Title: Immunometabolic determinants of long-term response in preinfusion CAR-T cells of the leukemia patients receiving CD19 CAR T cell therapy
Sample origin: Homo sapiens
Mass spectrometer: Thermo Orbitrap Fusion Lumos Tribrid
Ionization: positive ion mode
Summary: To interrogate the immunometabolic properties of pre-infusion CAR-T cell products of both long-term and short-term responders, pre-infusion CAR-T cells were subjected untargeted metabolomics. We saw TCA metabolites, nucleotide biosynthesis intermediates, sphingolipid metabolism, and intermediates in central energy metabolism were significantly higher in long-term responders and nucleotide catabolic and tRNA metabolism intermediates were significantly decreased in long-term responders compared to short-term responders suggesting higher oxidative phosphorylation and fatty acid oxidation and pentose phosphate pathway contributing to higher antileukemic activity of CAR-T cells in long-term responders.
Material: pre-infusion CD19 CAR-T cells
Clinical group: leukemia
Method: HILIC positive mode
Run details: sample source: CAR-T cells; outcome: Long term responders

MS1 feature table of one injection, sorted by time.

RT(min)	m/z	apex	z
0.59	173.0822	2.7e5	-
0.59	241.1194	2.4e5	-
0.59	214.9878	2.4e5	-
0.59	162.1026	2.4e5	-
0.59	203.1037	2.3e5	-
0.59	218.1400	2.2e5	-
0.59	139.0977	2.0e5	-
0.59	191.0927	2.0e5	-
0.59	191.1292	2.0e5	-
0.59	227.1040	2.0e5	-
0.59	206.1400	1.9e5	-
0.59	159.0665	1.9e5	-
0.59	179.1292	1.9e5	-
0.59	197.0007	1.8e5	-
0.59	228.1239	1.7e5	-
0.59	160.0870	1.7e5	-
0.59	168.1131	1.6e5	-
0.59	230.1398	1.6e5	-
0.59	258.1463	1.6e5	-
0.59	119.0604	1.5e5	-
0.59	255.1351	1.5e5	-
0.59	174.0774	1.5e5	-
0.59	178.1340	1.4e5	-
0.59	207.1240	1.4e5	-
0.59	196.1261	1.3e5	-
0.59	268.1307	1.2e5	-
0.59	257.1509	1.2e5	-
0.59	244.1308	1.2e5	-
0.59	105.0447	1.2e5	-
0.59	232.1192	1.2e5	-
0.59	111.0664	1.2e5	-
0.59	282.1461	1.2e5	-
0.59	205.1217	1.1e5	-
0.60	202.1086	8.4e5	-
0.60	80.0494	5.9e5	-
0.61	185.0921	1.2e5	-
0.61	79.0416	1.1e5	-
0.63	125.0840	2.7e5	-
0.63	245.1148	1.2e5	-
0.63	209.1034	1.0e5	-
0.64	335.0106	2.9e5	-
0.64	237.1487	1.1e5	-
0.65	86.0793	6.1e5	1
0.65	121.0636	4.1e5	-
0.65	217.1197	3.2e5	-
0.65	125.0820	2.4e5	-
0.65	256.1306	1.8e5	-
0.65	123.0748	1.3e5	-
0.65	233.1520	1.3e5	-
0.66	176.0931	4.0e5	-
0.66	142.0975	2.1e5	-
0.66	164.0819	1.2e5	-
0.67	361.9612	1.5e5	-
0.67	169.9859	1.4e5	-
0.67	294.2064	1.4e5	-
0.67	185.9971	1.3e5	-
0.67	75.0934	1.2e5	-
0.67	171.1016	1.1e5	-
0.68	211.9932	3.6e5	-
0.68	180.9817	1.4e5	-
0.68	311.1854	1.3e5	-
0.68	163.1117	1.3e5	-
0.68	139.1229	1.0e5	-
0.69	346.1317	2.8e5	-
0.69	392.2460	1.2e5	-
0.69	288.1806	1.1e5	-
0.70	138.0913	1.1e6	1
0.70	114.0913	9.2e5	-
0.70	96.0443	2.7e5	-
0.70	111.0804	2.4e5	-
0.70	180.1384	1.6e5	-
0.70	202.0886	1.5e5	-
0.70	194.1175	1.5e5	-
0.70	156.1019	1.5e5	-
0.70	166.0862	1.4e5	-
0.70	88.1120	1.4e5	-
0.70	294.1005	1.2e5	-
0.70	257.1274	1.2e5	-
0.70	374.2175	1.2e5	-
0.70	135.1167	1.2e5	-
0.70	120.0808	1.2e5	-
0.70	238.1439	1.1e5	-
0.70	240.1958	1.1e5	-
0.71	226.1078	1.8e5	-
0.71	353.3244	1.5e5	-
0.72	201.1234	1.4e5	-
0.72	340.2846	1.3e5	-
0.72	269.1384	1.0e5	-
0.73	125.0901	8.3e5	-
0.74	126.9719	1.0e5	-
0.74	380.2643	1.0e5	-
0.75	155.9742	1.6e5	-
0.75	167.1291	1.4e5	-
0.75	256.1306	1.4e5	-
0.75	348.2017	1.3e5	-
0.75	290.1055	1.1e5	-
0.76	247.0939	1.2e6	1
0.76	123.0804	8.6e5	-
0.76	124.0523	5.4e5	-
0.76	210.0091	4.0e5	-
0.76	211.9970	1.9e5	-
0.76	214.1802	1.7e5	-
0.76	111.0802	1.6e5	-
0.76	211.0105	1.6e5	-
0.76	251.1642	1.5e5	-
0.76	227.1836	1.3e5	-
0.77	654.4515	1.1e6	1
0.77	325.2163	2.7e5	-
0.78	74.0990	2.1e5	-
0.78	175.1118	1.2e5	-
0.79	475.2972	1.4e6	1
0.79	492.3235	4.0e5	-
0.79	419.2349	2.7e5	-
0.79	112.0869	8.6e5	-
0.79	151.0977	7.6e5	-
0.80	95.0603	1.6e6	-
0.80	125.0709	9.9e5	-
0.80	161.0821	7.4e5	-
0.80	115.0501	6.8e5	-
0.80	145.0972	5.6e5	-
0.80	121.0636	3.8e5	-
0.80	107.0603	3.8e5	-
0.80	71.0603	1.2e5	-
0.81	599.4519	1.3e6	1
0.81	613.4677	1.2e6	1
0.81	694.3994	5.1e5	-
0.81	657.5045	4.5e5	-
0.81	602.4628	2.6e5	-
0.81	679.3638	2.6e5	-
0.81	635.4497	2.5e5	-
0.81	671.5207	2.4e5	-
0.81	70.0545	2.2e5	-
0.81	644.5095	1.9e5	-
0.82	517.3442	1.6e6	1
0.82	663.4536	1.2e6	1
0.82	710.3944	9.9e5	1
0.82	684.2028	6.9e5	1
0.82	695.3586	6.8e5	1
0.82	537.3131	6.0e5	-
0.82	565.2478	2.6e5	-
0.82	628.5515	2.1e5	-
0.82	736.5428	1.7e5	-
0.82	659.2865	1.5e5	-
0.82	776.2313	1.5e5	-
0.82	363.1721	1.3e5	-
0.83	581.2429	1.1e6	1
0.83	70.8113	1.0e6	-
0.83	70.8126	5.9e5	-
0.83	72.7032	5.1e5	-
0.83	628.1952	3.8e5	1
0.83	686.3729	3.5e5	1
0.83	70.9228	3.2e5	-
0.83	702.2134	3.1e5	-
0.83	72.7045	2.6e5	-
0.83	653.4416	2.0e5	-
0.83	70.9242	1.8e5	-
0.83	72.8147	1.5e5	-
0.84	548.3008	1.0e6	1
0.84	371.1013	8.0e5	1
0.84	453.2192	7.8e5	1
0.84	355.0700	6.2e5	1
0.84	549.3915	5.0e5	-
0.84	420.3321	4.9e5	-
0.84	519.4537	4.1e5	1
0.84	680.4795	3.5e5	-
0.84	566.4181	3.4e5	-
0.84	554.1755	3.2e5	-
0.84	528.4181	2.9e5	-
0.84	469.3443	2.7e5	-
0.84	223.0637	2.7e5	-
0.84	263.1278	2.6e5	-
0.84	171.1379	2.5e5	-
0.84	315.1721	2.5e5	-
0.84	445.1202	2.2e5	-
0.84	589.3275	2.2e5	-
0.84	299.0620	2.0e5	-
0.84	441.3128	1.9e5	-
0.84	429.0890	1.8e5	-
0.84	503.3286	1.8e5	-
0.84	458.3480	1.7e5	-
0.84	248.0589	1.6e5	-
0.84	432.3320	1.5e5	-
0.84	297.0825	1.3e5	-
0.85	622.2483	1.4e6	1
0.85	464.2925	1.2e6	1
0.85	555.3891	1.0e6	1
0.85	405.2190	8.8e5	-
0.85	408.2300	7.6e5	-
0.85	449.2567	5.3e5	-
0.85	402.2852	4.6e5	-
0.85	595.3814	3.5e5	-
0.85	660.3952	3.5e5	-
0.85	444.2643	2.7e5	-
0.85	631.4531	2.5e5	-
0.85	759.4877	1.9e5	-
0.85	519.1391	1.9e5	-
0.85	369.1253	1.8e5	-
0.85	773.5035	1.8e5	-
0.85	594.3192	1.6e5	-
0.86	541.3739	1.1e6	1
